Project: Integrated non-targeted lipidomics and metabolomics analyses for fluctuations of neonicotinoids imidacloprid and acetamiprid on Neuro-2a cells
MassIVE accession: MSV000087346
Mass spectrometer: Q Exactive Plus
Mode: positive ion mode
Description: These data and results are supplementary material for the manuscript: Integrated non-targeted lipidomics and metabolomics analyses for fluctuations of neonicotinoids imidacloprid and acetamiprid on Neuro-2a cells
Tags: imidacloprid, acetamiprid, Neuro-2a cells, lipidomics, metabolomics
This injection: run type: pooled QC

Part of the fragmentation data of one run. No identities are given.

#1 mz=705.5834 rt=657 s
705.5827 472
453.3020 11
226.9518 11
185.0767 10
184.0736 999
158.9645 13
125.0001 19
90.9771 14
86.0970 49

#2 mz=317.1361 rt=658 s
317.1313 999
256.2643 215
151.0973 188
150.1024 173
138.1028 191
136.0870 230
124.0872 215
112.0875 282
111.0922 278
110.0719 254
109.0766 189
97.0767 208
90.9773 190
80.9486 215

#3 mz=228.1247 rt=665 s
228.1246 197
202.1085 43
201.1136 33
200.0933 43
189.1008 41
188.0923 71
187.0980 91
186.0772 38
161.0822 46
160.0871 29
158.9643 36
147.0667 46
146.0713 36
90.9772 999

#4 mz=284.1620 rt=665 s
284.1624 999
261.8948 411
242.1398 364
241.1197 386
233.9000 786
202.1088 466
201.1142 434
175.0976 405
149.0821 352
149.0187 504
136.0870 446
116.9722 352
110.0717 680
109.0763 336

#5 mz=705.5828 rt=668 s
705.5829 550
226.9519 17
184.0735 999
158.9641 13
124.9998 17
90.9772 18
86.0971 41

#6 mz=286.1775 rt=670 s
286.1766 939
261.8951 534
256.9160 495
235.8955 605
233.9001 999
202.1089 525
175.0980 473
163.0977 468
151.0979 604
149.0187 653
136.0871 676
112.0874 631
110.0717 768
109.0764 486

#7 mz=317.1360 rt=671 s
256.2635 958
151.0976 601
150.1025 626
138.1030 543
136.0869 692
124.0871 725
112.0874 985
111.0920 842
110.0719 840
109.0765 616
97.0764 664
90.9772 685
80.9486 999
67.9589 571

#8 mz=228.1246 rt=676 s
228.1246 208
202.1087 41
201.1137 37
200.0930 49
189.1009 44
188.0930 72
187.0980 96
187.0847 33
186.0774 40
161.0821 41
158.9642 37
147.0666 40
146.0713 43
90.9772 999

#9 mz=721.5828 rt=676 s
721.5834 45
398.2774 175
397.2745 999
397.2206 20
226.9516 81
185.0770 52
184.0734 599
158.9642 76
135.0026 21
106.9508 41
96.9221 21
90.9771 105
80.9485 22
59.0613 65

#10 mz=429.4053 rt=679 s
359.0280 70
338.3419 166
321.3147 82
317.1363 43
303.3044 41
301.1405 37
226.9516 254
189.0163 39
158.9642 999
97.1019 46
95.0859 40
91.0580 67
90.9772 805
80.9484 49

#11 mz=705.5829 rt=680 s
705.5833 639
453.3022 15
226.9518 21
185.0774 15
184.0736 999
158.9646 18
125.0002 14
90.9771 28
86.0972 48

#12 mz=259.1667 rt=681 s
259.1697 999
217.1203 507
216.1251 577
177.1135 470
175.0977 563
151.0977 442
150.1025 368
148.0867 390
136.0869 452
124.0872 378
112.0873 489
110.0716 494
109.0764 381
97.0765 368

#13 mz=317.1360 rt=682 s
317.1313 999
256.2640 184
150.1024 159
138.1026 148
136.0869 168
124.0873 170
123.0920 143
112.0874 213
111.0920 233
110.0718 142
109.0765 159
97.0765 159
90.9772 179
80.9486 205

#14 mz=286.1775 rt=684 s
286.1761 887
261.8948 507
243.1369 493
235.8950 508
233.8999 999
177.1134 490
163.0977 558
151.0977 484
149.0186 767
136.0868 655
124.0872 459
112.0874 567
110.0717 707
109.0764 491

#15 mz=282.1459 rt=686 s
282.1458 999
255.1356 269
241.1196 506
240.1244 450
214.1084 247
200.0918 315
199.0980 304
187.0979 255
175.0975 247
173.0821 273
148.0869 246
144.9983 322
110.0717 254
90.9773 406

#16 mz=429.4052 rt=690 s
359.0292 59
338.3412 146
321.3150 56
317.1346 49
303.3042 45
226.9514 291
189.0162 49
167.0555 47
158.9641 999
97.1015 68
91.0578 62
90.9772 899
83.0860 47
80.9485 59

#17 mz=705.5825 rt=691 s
705.5826 653
495.2673 15
453.2997 17
226.9507 25
185.0768 18
184.0735 999
161.0185 14
158.9640 22
125.0001 16
96.9223 13
90.9772 31
86.0971 40

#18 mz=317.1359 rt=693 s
256.2635 819
163.0980 548
151.0978 506
150.1027 595
138.1025 606
136.0871 621
124.0871 583
112.0873 999
111.0920 846
110.0717 807
109.0764 637
97.0766 618
90.9772 779
80.9486 905

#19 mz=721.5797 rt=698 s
721.5817 49
398.2777 151
397.3277 17
397.2746 999
347.2919 43
226.9522 55
185.0770 61
184.0734 597
158.9640 48
106.9504 30
96.9221 12
90.9770 58
86.0970 33
59.0612 16

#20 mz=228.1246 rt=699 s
228.1244 156
202.1086 36
201.1134 25
200.0929 37
189.1011 32
188.0929 63
187.0978 79
186.0769 32
185.0819 23
161.0823 34
158.9642 33
147.0664 33
146.0712 29
90.9772 999

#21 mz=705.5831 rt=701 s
705.5828 599
551.3281 10
495.2661 17
453.3016 11
226.9512 29
185.0772 31
184.0735 999
161.0185 12
158.9639 17
124.9999 21
90.9772 36
86.0971 40

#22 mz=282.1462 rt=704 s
282.1456 999
255.1360 306
241.1199 429
240.1248 495
214.1088 323
200.0919 315
199.0977 282
173.0821 305
144.9985 357
136.0869 252
134.0712 265
110.0717 308
90.9772 399
89.0604 257

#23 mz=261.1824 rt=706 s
261.1832 999
218.1408 541
203.1294 533
177.1136 787
151.0976 806
150.1026 553
138.1025 647
136.0870 796
124.0872 656
112.0874 889
111.0920 634
110.0717 736
109.0764 663
97.0765 513

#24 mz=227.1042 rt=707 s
227.1042 104
201.1133 30
200.0932 39
199.0978 32
188.1060 23
187.0980 30
187.0851 26
186.0902 20
186.0772 31
185.0821 39
161.9695 20
158.9642 41
146.0712 21
90.9772 999

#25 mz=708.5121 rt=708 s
608.3944 47
607.3915 110
552.3323 190
551.3289 482
497.2740 23
496.2695 334
495.2661 999
440.2076 45
439.2036 168
185.0771 30
184.0735 178
90.9772 17
73.0291 30
55.0297 65

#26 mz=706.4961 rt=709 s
608.3965 26
607.3910 89
552.3326 117
551.3289 455
496.2698 228
495.2660 999
440.2086 25
439.2035 172
185.0773 36
184.0735 806
90.9771 18
86.0970 38
57.0706 17
55.0300 55

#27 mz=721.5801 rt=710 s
551.3310 28
496.2698 21
495.2672 68
398.2795 53
397.2752 301
185.0769 33
184.0737 327
98.1055 23
90.9774 25
86.0972 24
60.0816 50
60.0565 125
59.0613 999
58.0660 617

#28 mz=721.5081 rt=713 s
551.3319 24
496.2732 22
495.2676 55
398.2794 17
397.2752 108
184.0735 169
98.1051 26
60.0816 62
60.0565 102
59.0613 999
58.0660 623

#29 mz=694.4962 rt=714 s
608.3975 28
607.3911 90
552.3329 144
551.3292 506
496.2699 231
495.2664 999
440.2068 29
439.2034 169
226.9519 29
184.0734 55
158.9642 16
98.1054 27
90.9772 19
55.0298 63

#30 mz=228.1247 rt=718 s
228.1249 174
202.1091 33
201.1139 29
200.0932 35
189.1009 32
188.0925 55
187.0983 76
186.0772 40
161.0823 37
158.9644 34
147.0668 39
146.0714 37
122.0716 27
90.9773 999

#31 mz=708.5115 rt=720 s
608.3981 45
607.3913 88
552.3328 154
551.3291 487
497.2731 15
496.2696 334
495.2663 999
440.2085 38
439.2045 139
184.0738 56
68.9848 17
57.0707 15
55.0300 58
55.0271 13

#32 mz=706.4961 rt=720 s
608.3974 20
607.3919 86
552.3330 123
551.3294 460
496.2700 208
495.2668 999
440.2081 35
439.2042 174
185.0775 29
184.0737 623
98.1052 26
90.9773 19
86.0971 24
55.0300 54

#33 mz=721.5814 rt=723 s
721.5821 35
398.2784 72
397.2748 478
226.9514 51
186.0781 36
185.0772 112
184.0737 999
98.1067 39
90.9774 48
86.0971 60
60.0816 38
60.0565 66
59.0613 507
58.0660 273

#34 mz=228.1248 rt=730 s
228.1247 201
202.1091 40
201.1135 39
200.0932 44
189.1007 39
188.0924 73
187.0981 91
187.0847 32
186.0767 36
161.0822 44
158.9641 33
147.0667 42
146.0713 34
90.9772 999

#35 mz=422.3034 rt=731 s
422.3040 69
376.3190 209
375.3077 203
294.0693 61
226.9513 59
218.9183 61
216.9229 159
158.9647 499
149.0191 60
110.0719 138
90.9773 999
82.9457 226
80.9486 498
71.9829 73

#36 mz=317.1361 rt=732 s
256.2638 857
163.0977 587
151.0977 497
150.1024 676
138.1026 589
136.0872 809
124.0875 728
112.0874 971
111.0920 893
110.0718 999
109.0764 582
97.0767 733
90.9774 637
80.9486 836

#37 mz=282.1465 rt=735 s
282.1466 999
255.1363 245
241.1196 478
240.1246 455
214.1089 261
200.0921 259
199.0982 326
175.0980 290
173.0819 266
161.0822 234
149.0821 235
144.9985 288
110.0717 296
90.9773 425

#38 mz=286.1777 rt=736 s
286.1768 999
243.1355 458
233.9000 758
177.1136 430
175.0977 452
163.0977 482
162.1025 439
151.0978 426
149.0187 813
136.0871 637
124.0873 456
112.0874 457
110.0718 717
109.0765 410

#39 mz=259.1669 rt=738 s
259.1706 999
217.1206 575
216.1248 605
201.1142 410
177.1138 442
175.0980 654
151.0979 526
150.1028 374
149.0820 426
136.0871 562
124.0873 402
112.0875 527
110.0718 552
109.0765 455

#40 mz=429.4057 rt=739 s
359.0277 26
338.3419 52
321.3159 27
303.3046 28
226.9517 244
158.9643 999
109.1015 18
98.9195 17
97.1015 22
96.9225 24
95.0861 23
91.0580 21
90.9773 766
80.9485 33

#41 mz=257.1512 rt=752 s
257.1512 999
216.1268 495
215.1292 347
215.1049 425
214.1088 546
176.0932 329
175.0979 629
173.0822 396
149.0822 383
148.0869 378
140.0683 360
136.0870 351
122.9249 594
110.0717 542

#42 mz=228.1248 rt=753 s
228.1245 309
202.1087 58
201.1135 49
200.0930 65
189.1006 45
188.0932 87
187.0980 132
186.0770 54
185.0820 42
161.0821 69
160.0869 43
147.0666 55
146.0713 49
90.9772 999

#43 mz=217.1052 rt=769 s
217.1048 721
194.9830 692
192.9798 190
176.9723 809
176.9536 208
174.9558 344
171.9478 237
169.9773 255
169.9510 323
153.9372 589
152.9646 191
151.9399 999
146.9615 703
128.9511 314

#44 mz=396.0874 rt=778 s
314.8684 99
296.0351 99
285.0923 98
283.0034 230
266.9586 226
262.9877 246
255.0083 360
253.9878 96
240.9744 97
239.9717 999
229.0290 95
221.9612 421
159.9693 107
149.0237 339

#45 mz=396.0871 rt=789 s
314.8679 108
285.0905 118
283.0032 151
266.9583 200
262.9872 168
255.0090 238
253.9866 84
239.9717 999
229.0287 96
221.9611 420
199.9765 90
159.9694 91
149.0236 271
57.0708 75

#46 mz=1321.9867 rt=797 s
1321.9862 999
1189.9375 35
1089.9585 34
831.0420 35
657.4151 29
364.0686 24
244.1265 47
177.7896 23
146.8891 41
98.1124 50
98.1058 313

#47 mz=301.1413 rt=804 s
301.1407 301
278.8221 171
276.8984 508
267.8969 142
254.8853 140
253.8808 999
251.8850 107
248.8790 115
235.8708 118
224.8983 498
215.9018 437
208.8843 121
206.8877 136
197.8912 186

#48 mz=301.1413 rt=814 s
301.1410 467
278.8209 226
276.8989 825
267.8970 239
254.8850 186
253.8809 999
251.8849 212
235.8706 198
224.8982 448
219.9486 158
215.9018 481
208.8835 172
206.8876 174
197.8914 163

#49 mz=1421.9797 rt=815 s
1421.9763 999
1289.9524 64
1189.9473 62
947.7520 41
776.9628 40
745.2363 41
637.1815 40
359.7844 41
357.9567 34
317.0928 37
256.8849 34
153.9687 36
98.1067 600

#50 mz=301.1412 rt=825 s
301.1406 507
278.8221 239
276.8987 999
267.8967 195
254.8858 155
253.8808 912
251.8847 196
235.8699 256
224.8982 441
219.9495 219
215.9017 363
208.8837 137
206.8883 126
197.8913 151

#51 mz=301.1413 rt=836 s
301.1416 469
278.8216 178
276.8992 999
267.8959 252
253.8811 795
251.8851 114
248.8787 120
235.8701 132
224.8985 460
219.9481 286
215.9021 335
206.8882 111
159.9692 110
149.9402 127

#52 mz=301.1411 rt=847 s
301.1406 466
278.8206 231
276.8984 999
267.8959 186
254.8848 119
253.8807 574
251.8855 66
235.8703 145
224.8980 447
219.9489 235
215.9016 284
208.8833 110
159.9693 128
149.9405 144

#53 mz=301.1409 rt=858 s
301.1406 724
278.8224 285
276.8990 999
267.8972 135
254.8883 80
253.8806 661
251.8848 132
235.8697 135
224.8979 454
219.9488 294
215.9019 225
159.9688 165
149.9403 205
131.9742 151

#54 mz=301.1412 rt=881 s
301.1401 626
278.8204 279
276.8989 999
272.9419 70
267.8968 125
253.8806 478
251.8855 139
235.8708 123
224.8981 441
219.9489 302
215.9015 212
159.9693 151
149.9407 124
131.9746 126

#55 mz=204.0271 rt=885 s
204.0276 25
195.0268 33
182.9902 57
182.0115 32
181.9510 53
181.0110 422
176.9726 28
163.9404 32
149.0235 999
146.9614 57
128.9511 21
114.0555 22
60.0452 44
57.0707 128

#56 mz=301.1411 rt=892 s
301.1410 655
278.8213 249
276.8994 999
267.8965 126
253.8810 521
224.8987 493
219.9485 261
215.9018 202
208.8839 139
206.8880 82
196.9328 144
159.9692 133
149.9407 184
131.9744 141
